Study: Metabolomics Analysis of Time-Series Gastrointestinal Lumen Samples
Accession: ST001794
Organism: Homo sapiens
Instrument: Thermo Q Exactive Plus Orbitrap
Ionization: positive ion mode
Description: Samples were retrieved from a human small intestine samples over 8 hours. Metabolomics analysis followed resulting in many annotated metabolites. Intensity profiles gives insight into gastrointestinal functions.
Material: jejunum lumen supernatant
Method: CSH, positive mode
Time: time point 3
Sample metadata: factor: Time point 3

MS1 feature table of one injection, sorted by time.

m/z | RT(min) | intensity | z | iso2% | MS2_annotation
437.350 | 1.08 | 1.0e6 | 1 | - |
520.341 | 1.09 | 2.0e8 | 1 | 5 | C26H51NO7P+
542.324 | 1.09 | 1.2e7 | 1 | - | C26H50NO7P [M+Na]+
1061.659 | 1.09 | 2.6e6 | 1 | 36 |
130.083 | 1.09 | 2.2e6 | - | - |
130.086 | 1.09 | 1.4e6 | - | - |
1039.677 | 1.09 | 1.1e6 | 1 | - |
184.074 | 1.09 | 9.7e5 | - | - |
568.342 | 1.10 | 4.7e7 | 1 | 7 | LPC 22:6, C30H50NO7P [M+H]+
590.324 | 1.11 | 3.6e6 | 1 | 8 |
130.159 | 1.12 | 1.5e6 | - | - | C8H20N+
392.302 | 1.12 | 1.1e6 | - | - |
611.289 | 1.14 | 5.5e6 | 1 | 10 |
566.324 | 1.15 | 1.6e7 | 1 | - |
1109.659 | 1.15 | 2.4e6 | 1 | 28 |
504.307 | 1.15 | 1.2e6 | 1 | - |
544.342 | 1.15 | 3.2e8 | 1 | 6 |
482.326 | 1.15 | 2.5e7 | 1 | 4 |
136.086 | 1.15 | 2.3e6 | - | - |
328.286 | 1.15 | 9.5e5 | 1 | - |
544.111 | 1.15 | 8.9e5 | - | - |
599.289 | 1.15 | 8.1e5 | - | - |
141.001 | 1.16 | 4.0e6 | - | - |
1085.659 | 1.16 | 3.7e6 | 1 | - |
136.083 | 1.16 | 3.3e6 | - | - |
1087.675 | 1.16 | 3.1e6 | 1 | 18 |
136.333 | 1.16 | 9.9e5 | - | - |
544.572 | 1.16 | 8.8e5 | 1 | - |
508.342 | 1.17 | 1.1e6 | 1 | - |
1063.675 | 1.18 | 6.4e6 | 1 | 19 |
570.358 | 1.18 | 1.2e6 | - | - | LPC 22:5, C30H52NO7P [M+H]+
813.991 | 1.18 | 8.0e5 | 2 | - |
520.341 | 1.19 | 7.5e8 | 1 | 5 | C26H51NO7P+
1039.677 | 1.19 | 1.6e7 | 1 | 20 |
130.083 | 1.19 | 8.0e6 | - | - |
130.086 | 1.19 | 5.7e6 | - | - |
130.333 | 1.19 | 2.2e6 | - | - |
801.990 | 1.19 | 1.8e6 | 2 | - |
130.337 | 1.19 | 1.5e6 | - | - |
542.324 | 1.20 | 2.4e7 | 1 | - | C26H50NO7P [M+Na]+
1061.659 | 1.20 | 9.2e6 | 1 | - | C52H100N2NaO14P2+
520.127 | 1.20 | 2.1e6 | 1 | - |
520.568 | 1.20 | 1.8e6 | 1 | - |
1062.159 | 1.20 | 1.4e6 | - | - |
539.315 | 1.20 | 9.6e5 | - | - |
798.982 | 1.20 | 8.4e5 | 2 | - |
1321.323 | 1.20 | 8.1e5 | 2 | - |
558.297 | 1.20 | 9.8e5 | 1 | - |
546.402 | 1.21 | 1.4e6 | 1 | - |
610.312 | 1.22 | 1.0e6 | 1 | - |
398.328 | 1.22 | 9.7e5 | 1 | - |
590.429 | 1.22 | 8.9e5 | 1 | - |
502.376 | 1.23 | 1.9e6 | 1 | 5 | C27H52NO7+
458.349 | 1.23 | 1.5e6 | 1 | - |
613.304 | 1.23 | 1.3e6 | 1 | 13 |
149.024 | 1.24 | 8.1e5 | - | - |
130.160 | 1.25 | 1.7e6 | - | - | C8H20N+
570.358 | 1.26 | 4.1e6 | 1 | 7 | LPC 22:5, C30H52NO7P [M+H]+
258.280 | 1.26 | 1.2e6 | 1 | - | C16H36NO+
247.228 | 1.27 | 1.0e6 | 1 | - |
546.357 | 1.28 | 1.2e7 | 1 | 7 | LPC 20:3, C28H52NO7P [M+H]+
508.341 | 1.29 | 6.1e6 | 1 | 4 |
466.294 | 1.30 | 4.2e6 | 1 | 4 | LPE 17:1, C22H44NO7P [M+H]+
611.289 | 1.30 | 1.5e6 | - | - |
496.341 | 1.30 | 2.7e8 | 1 | 5 | C24H51NO7P+
518.323 | 1.30 | 1.8e7 | 1 | - | C24H50NNaO7P+
1013.659 | 1.30 | 6.6e6 | 1 | 18 | C48H100N2NaO14P2+
141.001 | 1.30 | 4.0e6 | 1 | - |
124.083 | 1.30 | 3.0e6 | - | - |
991.677 | 1.30 | 2.4e6 | 1 | 19 | C48H101N2O14P2+
124.086 | 1.30 | 2.0e6 | - | - |
130.159 | 1.30 | 1.7e6 | - | - | C8H20N+
184.074 | 1.30 | 1.4e6 | - | - | C5H15NO4P+
765.991 | 1.30 | 9.5e5 | 2 | - |
496.545 | 1.31 | 8.5e5 | 1 | - |
586.311 | 1.32 | 1.0e6 | 1 | - |
400.307 | 1.35 | 7.8e6 | 1 | 3 |
356.281 | 1.35 | 7.3e6 | 1 | 4 | C20H38NO4+
444.334 | 1.35 | 4.4e6 | 1 | 6 |
384.312 | 1.35 | 3.3e6 | 1 | 3 |
488.360 | 1.35 | 2.0e6 | 1 | 6 |
428.339 | 1.35 | 1.9e6 | 1 | - | C24H46NO5+
383.280 | 1.35 | 8.3e5 | 1 | - |
141.001 | 1.36 | 3.8e6 | 1 | - |
424.344 | 1.36 | 1.4e6 | 1 | - | C25H46NO4+
568.339 | 1.39 | 4.3e6 | 1 | - | C28H52NNaO7P+
546.357 | 1.40 | 4.5e7 | 1 | 6 | LPC 20:3, C28H52NO7P [M+H]+
1063.676 | 1.40 | 1.1e6 | 1 | - |
586.312 | 1.40 | 8.1e5 | - | - |
518.323 | 1.41 | 2.2e7 | 1 | - |
765.990 | 1.41 | 1.7e6 | 2 | - |
1014.662 | 1.42 | 4.5e6 | - | - |
570.358 | 1.42 | 1.8e6 | 1 | - |
1014.160 | 1.42 | 1.7e6 | - | - |
1041.691 | 1.42 | 1.2e6 | - | - |
368.281 | 1.42 | 1.1e6 | 1 | - |
1508.990 | 1.42 | 2.3e6 | 1 | - |
515.314 | 1.42 | 1.1e6 | 2 | - |
496.140 | 1.43 | 5.5e6 | 1 | - |
496.341 | 1.44 | 1.9e9 | 1 | 5 |
991.676 | 1.44 | 7.6e7 | 1 | 19 | C48H101N2O14P2+
124.083 | 1.44 | 1.9e7 | - | - |
124.086 | 1.44 | 1.4e7 | - | - |
124.333 | 1.44 | 5.1e6 | - | - |
124.336 | 1.44 | 3.5e6 | - | - |
496.556 | 1.44 | 2.5e6 | - | - |
1010.651 | 1.44 | 1.3e6 | 2 | - |
762.981 | 1.44 | 1.2e6 | 2 | - |
124.584 | 1.44 | 8.9e5 | - | - |
1002.666 | 1.44 | 8.4e5 | - | - |
478.330 | 1.45 | 2.6e6 | - | - |
184.074 | 1.45 | 2.0e6 | - | - | C5H15NO4P+
1261.321 | 1.45 | 1.4e6 | 2 | - |
1487.008 | 1.45 | 1.3e6 | - | - |
499.408 | 1.45 | 1.3e6 | - | - |
1258.315 | 1.45 | 1.2e6 | 2 | - |
493.303 | 1.45 | 1.2e6 | - | - |
412.307 | 1.45 | 1.1e6 | - | - |
125.000 | 1.45 | 9.7e5 | - | - |
247.914 | 1.45 | 9.4e5 | - | - |
456.333 | 1.45 | 8.2e5 | - | - |
1017.692 | 1.45 | 6.7e6 | 1 | 22 |
304.178 | 1.45 | 2.0e6 | - | - |
496.127 | 1.46 | 1.6e6 | 1 | - |
522.357 | 1.47 | 1.3e8 | 1 | 5 | C26H53NO7P+
454.294 | 1.47 | 5.6e6 | 1 | - | LPE 16:0, C21H44NO7P [M+H]+
130.587 | 1.47 | 1.2e6 | - | - |
130.590 | 1.47 | 9.0e5 | - | - |
1013.658 | 1.47 | 8.2e6 | - | - | C48H100N2NaO14P2+
1039.674 | 1.47 | 2.2e6 | 1 | - |
1015.666 | 1.47 | 1.6e6 | 1 | - |
508.341 | 1.47 | 1.4e6 | - | - |
534.298 | 1.49 | 9.2e5 | 1 | - |
130.160 | 1.50 | 1.8e6 | 1 | - | C8H20N+
375.323 | 1.56 | 1.3e6 | 1 | - |
214.078 | 1.56 | 8.5e5 | - | - |
612.326 | 1.57 | 1.3e6 | 1 | - |
1039.675 | 1.57 | 1.1e6 | 1 | - |
332.332 | 1.59 | 1.5e6 | 1 | - |
522.578 | 1.59 | 1.5e6 | 1 | - |
522.357 | 1.60 | 6.0e8 | 1 | 5 | LPC 18:1, C26H52NO7P [M+H]+
1043.708 | 1.60 | 8.0e6 | 1 | 22 | C52H105N2O14P2+
130.587 | 1.60 | 6.3e6 | - | - |
130.590 | 1.60 | 4.3e6 | - | - |
130.841 | 1.60 | 1.3e6 | - | - |
678.482 | 1.60 | 1.1e6 | 1 | - |
1066.193 | 1.60 | 9.4e5 | - | - |
544.339 | 1.61 | 3.3e7 | 1 | 6 |
590.428 | 1.61 | 1.8e7 | 1 | 7 |
1065.690 | 1.61 | 9.5e6 | 1 | 20 | C52H104N2NaO14P2+
634.454 | 1.61 | 5.9e6 | 1 | - | Nonoxynol-9, C33H60O10 [M+NH4]+
805.015 | 1.61 | 2.4e6 | 2 | - |
130.837 | 1.61 | 1.8e6 | - | - |
560.312 | 1.61 | 1.3e6 | - | - |
522.148 | 1.61 | 1.3e6 | - | - |
572.375 | 1.61 | 1.0e6 | - | - |
546.402 | 1.62 | 4.6e7 | 1 | 7 | C29H56NO8+
444.360 | 1.62 | 2.5e6 | 1 | - |
480.310 | 1.62 | 1.2e6 | - | - |
435.253 | 1.62 | 8.1e5 | - | - |
502.375 | 1.63 | 1.3e8 | 1 | 6 |
326.270 | 1.63 | 5.1e7 | 1 | 2 | C19H36NO3+
354.301 | 1.63 | 1.9e7 | 1 | 4 | C21H40NO3+
183.102 | 1.63 | 4.5e6 | 1 | - |
454.391 | 1.63 | 3.5e6 | 1 | - |
426.359 | 1.63 | 2.5e6 | 1 | - |
548.373 | 1.63 | 1.9e6 | 1 | - |
125.591 | 1.63 | 1.3e6 | - | - |
125.594 | 1.63 | 9.7e5 | - | - |
370.296 | 1.64 | 4.4e8 | 1 | 3 | C21H40NO4+
458.349 | 1.64 | 3.0e8 | 1 | 5 |
398.328 | 1.64 | 1.0e8 | 1 | 3 |
397.296 | 1.64 | 5.1e7 | 1 | 5 | C23H41O5+
486.380 | 1.64 | 2.2e7 | 1 | - | C27H52NO6+
227.129 | 1.64 | 2.0e7 | 1 | - | C12H19O4+
484.401 | 1.64 | 7.1e6 | - | - |
121.065 | 1.64 | 6.7e6 | 1 | - | C8H9O+
440.375 | 1.64 | 6.3e6 | 1 | - |
271.155 | 1.64 | 5.7e6 | 1 | - |
463.304 | 1.64 | 4.7e6 | 1 | - |
530.407 | 1.64 | 4.1e6 | 1 | - |
165.092 | 1.64 | 3.3e6 | 1 | - |
507.331 | 1.64 | 2.6e6 | 1 | - |
528.427 | 1.64 | 2.4e6 | 1 | - |
470.385 | 1.64 | 2.2e6 | 1 | - |
639.461 | 1.64 | 1.4e6 | - | - |
542.443 | 1.64 | 1.0e6 | - | - |
551.357 | 1.64 | 8.7e5 | - | - |
414.323 | 1.64 | 4.9e8 | 1 | 4 |
331.225 | 1.64 | 1.3e7 | 1 | - |
353.270 | 1.64 | 1.1e7 | 1 | - | C21H37O4+
441.322 | 1.64 | 7.4e6 | 1 | - |
384.312 | 1.64 | 2.6e6 | - | - |
428.338 | 1.64 | 1.3e6 | - | - |
485.349 | 1.64 | 1.2e6 | - | - |
391.226 | 1.64 | 1.2e6 | - | - |
442.354 | 1.65 | 5.9e7 | 1 | - | C25H48NO5+
375.252 | 1.65 | 1.6e7 | 1 | - |
419.278 | 1.65 | 7.3e6 | 1 | - |
498.417 | 1.65 | 3.1e6 | 1 | - |
347.200 | 1.65 | 9.0e5 | - | - |
147.081 | 1.65 | 8.5e5 | - | - |
485.404 | 1.66 | 2.6e6 | - | - |
488.386 | 1.66 | 1.8e6 | - | - |
640.465 | 1.66 | 8.6e5 | - | - |
375.323 | 1.69 | 1.6e6 | - | - |
141.001 | 1.70 | 4.0e6 | 1 | 5 |
482.362 | 1.72 | 1.4e6 | 1 | - |
141.001 | 1.75 | 3.6e6 | - | - |
284.332 | 1.75 | 1.4e6 | 1 | - |
548.373 | 1.77 | 9.3e6 | 1 | 6 |
141.001 | 1.79 | 3.8e6 | - | - |
510.357 | 1.80 | 5.6e7 | 1 | 5 |
532.339 | 1.80 | 5.6e6 | 1 | 5 |
426.359 | 1.80 | 3.3e6 | 1 | 5 | CAR 18:1, C25H47NO4 [M+H]+
141.001 | 1.85 | 4.1e6 | - | - |
560.418 | 1.85 | 1.1e6 | 1 | 8 |
500.396 | 1.87 | 1.2e6 | 1 | 8 |
428.338 | 1.88 | 1.4e7 | 1 | 4 | C24H46NO5+
384.312 | 1.88 | 1.4e7 | 1 | 3 | C22H42NO4+
472.365 | 1.88 | 8.7e6 | 1 | 5 | C26H50NO6+
412.343 | 1.88 | 5.2e6 | 1 | 4 |
516.391 | 1.88 | 3.2e6 | 1 | 7 |
456.370 | 1.88 | 3.1e6 | 1 | 4 | C26H50NO5+
340.286 | 1.88 | 2.0e6 | 1 | 2 | C20H38NO3+
368.317 | 1.88 | 1.5e6 | 1 | - |
345.241 | 1.88 | 1.4e6 | 1 | - |
411.312 | 1.88 | 1.2e6 | 1 | 6 | C24H43O5+
433.294 | 1.88 | 1.0e6 | 1 | - |
389.268 | 1.88 | 1.0e6 | 1 | - |
508.378 | 1.88 | 9.7e5 | 1 | - |
141.001 | 2.01 | 3.5e6 | - | - |
524.373 | 2.04 | 2.0e7 | 1 | 5 | LPC 18:0, C26H54NO7P [M+H]+
546.355 | 2.04 | 1.2e6 | 1 | 6 |
141.001 | 2.17 | 3.8e6 | - | - |
130.160 | 2.18 | 2.4e6 | - | - | C8H20N+
546.355 | 2.21 | 2.3e7 | 1 | 6 |
524.373 | 2.22 | 2.5e8 | 1 | 5 |
1069.722 | 2.22 | 4.4e6 | 1 | 18 | C52H108N2NaO14P2+
131.091 | 2.22 | 2.6e6 | - | - |
131.094 | 2.22 | 1.8e6 | - | - |
1047.740 | 2.22 | 1.8e6 | 1 | 20 | C52H109N2O14P2+
614.343 | 2.22 | 1.2e6 | 1 | - |
808.038 | 2.22 | 9.6e5 | 2 | - |
562.329 | 2.22 | 9.4e5 | 1 | 13 |
486.380 | 2.22 | 8.2e5 | 1 | - | C27H52NO6+
398.328 | 2.24 | 1.8e6 | 1 | - | C23H44NO4+
442.354 | 2.24 | 1.6e6 | 1 | 5 | C25H48NO5+
482.326 | 2.28 | 6.5e6 | 1 | 4 |
550.389 | 2.38 | 1.5e6 | 1 | 8 | LPC 20:1, C28H56NO7P [M+H]+
141.001 | 2.38 | 3.9e6 | - | - |
369.385 | 2.47 | 8.4e5 | 1 | - | C23H49N2O+
312.364 | 2.57 | 1.0e6 | 1 | - |
346.275 | 2.58 | 1.6e6 | 1 | - |
373.213 | 2.59 | 2.3e6 | 1 | 3 |
466.331 | 2.61 | 8.7e5 | 1 | - | C23H48NO6P [M+H]+
141.001 | 2.63 | 4.1e6 | - | - |
679.421 | 2.68 | 1.0e6 | 1 | 13 |
674.465 | 2.68 | 8.5e5 | 1 | 14 |
353.268 | 2.69 | 1.2e6 | 1 | - |
349.213 | 2.74 | 6.2e6 | 1 | 3 |
417.200 | 2.74 | 8.6e5 | 1 | - |
236.169 | 2.74 | 8.7e5 | 1 | - |
419.278 | 2.76 | 1.5e6 | 1 | - |
325.213 | 2.85 | 5.5e6 | 1 | 2 |
605.454 | 2.86 | 8.2e5 | 1 | - |
379.283 | 2.86 | 1.3e7 | 1 | 3 |
447.271 | 2.86 | 1.6e6 | 1 | - |
518.324 | 2.86 | 1.0e6 | 1 | - | LPC 16:0, C24H50NO7P [M+Na]+
140.069 | 2.86 | 9.5e5 | - | - |
236.169 | 2.86 | 9.5e5 | 1 | - |
387.183 | 2.86 | 8.9e5 | 1 | - |
375.228 | 2.87 | 1.6e6 | 1 | - |
431.386 | 2.92 | 8.4e6 | 1 | 4 | C24H51N2O4+
228.197 | 2.92 | 2.7e6 | 1 | - | C13H26NO2+
408.310 | 2.92 | 2.0e6 | 1 | 4 |
226.181 | 2.92 | 1.3e6 | 1 | - |
473.433 | 2.92 | 1.1e6 | 1 | - |
430.366 | 2.92 | 9.6e5 | 1 | - |
487.449 | 2.92 | 8.2e5 | 1 | - |
367.283 | 2.97 | 3.2e6 | 1 | 2 |
141.001 | 3.00 | 4.5e6 | - | - |
518.371 | 3.01 | 1.5e6 | 1 | - | C27H52NO8+
546.402 | 3.01 | 1.4e6 | 1 | 6 |
523.326 | 3.01 | 1.0e6 | 1 | - |
431.386 | 3.04 | 7.1e6 | 1 | 4 |
228.197 | 3.05 | 3.1e6 | 1 | - | C13H26NO2+
408.310 | 3.05 | 2.6e6 | 1 | 4 |
244.192 | 3.05 | 1.3e6 | 1 | - | C13H26NO3+
473.433 | 3.05 | 1.1e6 | 1 | 3 |
226.181 | 3.05 | 1.0e6 | - | - |
487.449 | 3.05 | 8.3e5 | 1 | - |
742.640 | 3.06 | 1.6e6 | 1 | 12 |
435.271 | 3.06 | 1.5e6 | - | - |
367.283 | 3.07 | 2.8e7 | 1 | 3 |
719.564 | 3.07 | 3.9e6 | 1 | 10 |
711.577 | 3.07 | 3.4e6 | 1 | 10 |
714.608 | 3.07 | 3.0e6 | 1 | 11 |
741.546 | 3.07 | 2.3e6 | 1 | 10 |
718.567 | 3.07 | 8.6e5 | - | - |
345.301 | 3.07 | 1.0e7 | 1 | 3 |
362.328 | 3.07 | 5.8e6 | 1 | 3 |
327.291 | 3.07 | 2.8e6 | 1 | - | C20H39O3+
607.294 | 3.14 | 1.1e6 | 1 | 10 |
226.952 | 3.15 | 8.7e5 | - | - |
130.160 | 3.16 | 4.6e6 | - | - | C8H20N+
149.024 | 3.16 | 8.6e5 | - | - | C8H5O3+
437.347 | 3.17 | 8.7e5 | 1 | - |
489.282 | 3.19 | 4.1e6 | 1 | 6 |
421.294 | 3.20 | 2.5e8 | 1 | 4 |
381.301 | 3.20 | 1.3e8 | 1 | 3 | C23H41O4+
416.339 | 3.20 | 1.3e8 | 1 | 4 | C23H46NO5+
399.312 | 3.20 | 1.2e7 | 1 | 4 | C23H43O5+
437.268 | 3.20 | 3.8e6 | 1 | 6 |
474.315 | 3.20 | 2.8e6 | 1 | - |
479.253 | 3.20 | 2.2e6 | 1 | 44 |
483.265 | 3.20 | 1.1e6 | 1 | - |
845.597 | 3.20 | 1.0e6 | 1 | - |
265.254 | 3.20 | 9.5e5 | - | - |
819.599 | 3.20 | 1.2e7 | 1 | 15 |
140.069 | 3.20 | 1.3e6 | - | - |
339.291 | 3.21 | 1.2e7 | 1 | 2 | C21H39O3+
141.001 | 3.22 | 4.9e6 | 1 | 5 |
340.395 | 3.22 | 1.4e6 | 1 | - |
444.370 | 3.23 | 3.9e6 | 1 | - |
500.433 | 3.23 | 9.3e5 | - | - |
336.291 | 3.26 | 3.9e6 | 1 | - | C21H38NO2+
149.024 | 3.29 | 5.1e6 | - | - | C8H5O3+
327.228 | 3.29 | 2.6e6 | 1 | - |
236.169 | 3.29 | 8.6e5 | - | - |
236.073 | 3.29 | 1.3e6 | 1 | - |
379.320 | 3.29 | 1.3e6 | 1 | - | C22H44NaO3+
402.396 | 3.31 | 1.1e6 | 1 | - |
141.001 | 3.48 | 4.6e6 | 1 | - |
150.027 | 3.49 | 1.1e6 | 1 | - |
391.286 | 3.51 | 1.4e8 | 1 | 4 |
436.344 | 3.51 | 7.4e7 | 1 | 5 |
413.268 | 3.51 | 3.2e7 | 1 | 4 |
149.024 | 3.51 | 3.0e7 | 1 | 1 | C8H5O3+
478.391 | 3.51 | 2.7e7 | 1 | 5 | C29H52NO4+
492.406 | 3.51 | 1.9e7 | 1 | 6 |
464.375 | 3.51 | 5.0e6 | 1 | 5 |
435.323 | 3.51 | 3.5e6 | - | - |
279.160 | 3.51 | 2.7e6 | 1 | - |
429.242 | 3.51 | 2.4e6 | 1 | 7 |
422.328 | 3.51 | 1.3e6 | 1 | - | C25H44NO4+
450.359 | 3.51 | 9.9e5 | 1 | - |
167.034 | 3.51 | 9.3e5 | - | - |
798.591 | 3.51 | 9.0e5 | 1 | - |
803.546 | 3.51 | 1.5e7 | 1 | 15 |
141.001 | 3.51 | 4.8e6 | - | - |
610.434 | 3.51 | 2.3e6 | 1 | 9 | C34H60NO8+
371.317 | 3.54 | 7.0e6 | 1 | 4 | Di(2-ethylhexyl) adipate, C22H42O4 [M+H]+
416.375 | 3.54 | 5.4e6 | 1 | 3 |
388.344 | 3.54 | 1.6e6 | 1 | - | C22H46NO4+
458.422 | 3.54 | 1.2e6 | 1 | - |
783.578 | 3.54 | 1.2e6 | 1 | 18 |
472.438 | 3.54 | 9.0e5 | 1 | - |
393.299 | 3.54 | 4.0e6 | 1 | - |
636.462 | 3.57 | 2.7e6 | 1 | 7 | C33H67NO8P+
360.327 | 3.57 | 2.1e6 | 1 | - | C24H42NO+
141.001 | 3.61 | 4.6e6 | 1 | - |
368.426 | 3.67 | 6.3e6 | 1 | 3 |
382.380 | 3.75 | 9.6e5 | 1 | - |
393.291 | 3.75 | 9.2e5 | 1 | - |
338.343 | 3.76 | 2.0e7 | 1 | 3 | C22H44NO+
360.325 | 3.76 | 1.3e7 | 1 | 3 |
149.024 | 3.76 | 5.0e6 | - | - | C8H5O3+
675.678 | 3.76 | 2.3e6 | 1 | 13 | C44H87N2O2+
383.401 | 3.76 | 1.3e6 | 1 | - |
697.661 | 3.76 | 1.3e6 | 1 | 15 | C44H86N2NaO2+
429.242 | 3.80 | 1.0e6 | 1 | - |
141.001 | 3.84 | 4.9e6 | - | - |
419.317 | 3.90 | 8.9e5 | - | - |
441.299 | 3.91 | 9.3e5 | - | - |
939.600 | 4.03 | 1.8e6 | 1 | 18 |
955.574 | 4.03 | 1.1e6 | 1 | 31 |
934.644 | 4.03 | 1.0e6 | 1 | 24 |
149.024 | 4.06 | 1.2e6 | - | - | C8H5O3+
388.359 | 4.09 | 2.2e6 | 1 | 5 | C26H46NO+
675.546 | 4.22 | 1.9e6 | 1 | 11 | C37H75N2O6P [M+H]+
701.562 | 4.31 | 9.1e5 | 1 | 14 |
439.380 | 4.33 | 5.7e6 | 1 | 4 | C27H51O4+
141.001 | 4.33 | 5.2e6 | - | - |
479.373 | 4.34 | 2.9e7 | 1 | 5 |
474.417 | 4.34 | 9.8e6 | 1 | 6 | DG 24:0, C27H52O5 [M+NH4]+
502.448 | 4.34 | 4.8e6 | 1 | 6 |
257.212 | 4.34 | 3.1e6 | 1 | - | C15H29O3+
149.024 | 4.34 | 1.7e6 | - | - | C8H5O3+
558.511 | 4.34 | 1.4e6 | 1 | 8 |
544.496 | 4.34 | 1.1e6 | 1 | - |
935.756 | 4.35 | 7.8e6 | 1 | 19 |
495.346 | 4.35 | 1.7e6 | 1 | 8 |
547.360 | 4.35 | 1.6e6 | 1 | 7 |
226.952 | 4.47 | 1.3e6 | - | - |
149.024 | 4.49 | 1.3e6 | - | - | C8H5O3+
149.024 | 4.57 | 1.2e6 | - | - | C8H5O3+
553.392 | 4.60 | 8.5e5 | 1 | - |
149.024 | 4.62 | 1.2e6 | - | - |
149.024 | 4.70 | 1.2e6 | - | - | C8H5O3+
